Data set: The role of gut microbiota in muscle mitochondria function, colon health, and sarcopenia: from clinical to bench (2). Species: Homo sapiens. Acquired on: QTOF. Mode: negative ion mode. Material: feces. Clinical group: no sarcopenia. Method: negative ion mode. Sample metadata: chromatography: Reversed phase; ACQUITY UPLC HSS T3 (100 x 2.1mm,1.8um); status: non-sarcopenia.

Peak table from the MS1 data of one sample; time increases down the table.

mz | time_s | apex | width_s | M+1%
333.206 | 534 | 3.6e2 | 2 | -
421.164 | 534 | 7.1e2 | 4 | -
255.196 | 535 | 4.7e2 | 58 | -
211.946 | 535 | 3.7e2 | 18 | -
493.203 | 536 | 3.4e2 | 14 | -
245.895 | 536 | 1.2e3 | 41 | -
160.935 | 536 | 3.7e2 | 29 | -
955.968 | 537 | 5.0e2 | 308 | -
455.246 | 537 | 2.7e2 | 3 | -
197.190 | 539 | 3.4e2 | 7 | -
226.978 | 539 | 3.8e2 | 5 | -
201.802 | 539 | 3.3e2 | 7 | -
102.924 | 540 | 3.6e2 | 4 | -
500.912 | 541 | 2.4e2 | 3 | -
536.207 | 541 | 3.5e2 | 3 | -
146.966 | 542 | 1.4e3 | 80 | -
612.893 | 542 | 2.6e2 | 4 | -
301.253 | 543 | 8.6e2 | 23 | -
527.152 | 543 | 3.4e2 | 13 | -
258.215 | 544 | 2.8e2 | 9 | -
269.212 | 544 | 1.4e3 | 4 | -
347.249 | 544 | 3.7e2 | 18 | -
507.312 | 544 | 2.7e2 | 3 | -
429.295 | 545 | 1.0e3 | 7 | -
478.292 | 545 | 8.9e2 | 3 | -
466.293 | 545 | 6.1e2 | 6 | -
390.227 | 545 | 4.9e2 | 28 | -
257.211 | 546 | 1.3e3 | 40 | -
471.346 | 546 | 1.2e3 | 4 | 33
226.977 | 546 | 3.2e2 | 9 | -
983.989 | 546 | 3.0e2 | 22 | -
500.912 | 546 | 3.0e2 | 5 | -
536.310 | 546 | 3.0e2 | 3 | -
446.169 | 547 | 2.9e2 | 6 | -
101.002 | 547 | 4.0e2 | 14 | -
413.263 | 548 | 3.8e2 | 2 | -
253.794 | 548 | 3.2e2 | 5 | -
430.219 | 548 | 3.9e2 | 21 | -
160.935 | 548 | 3.5e2 | 8 | -
201.802 | 548 | 3.5e2 | 5 | -
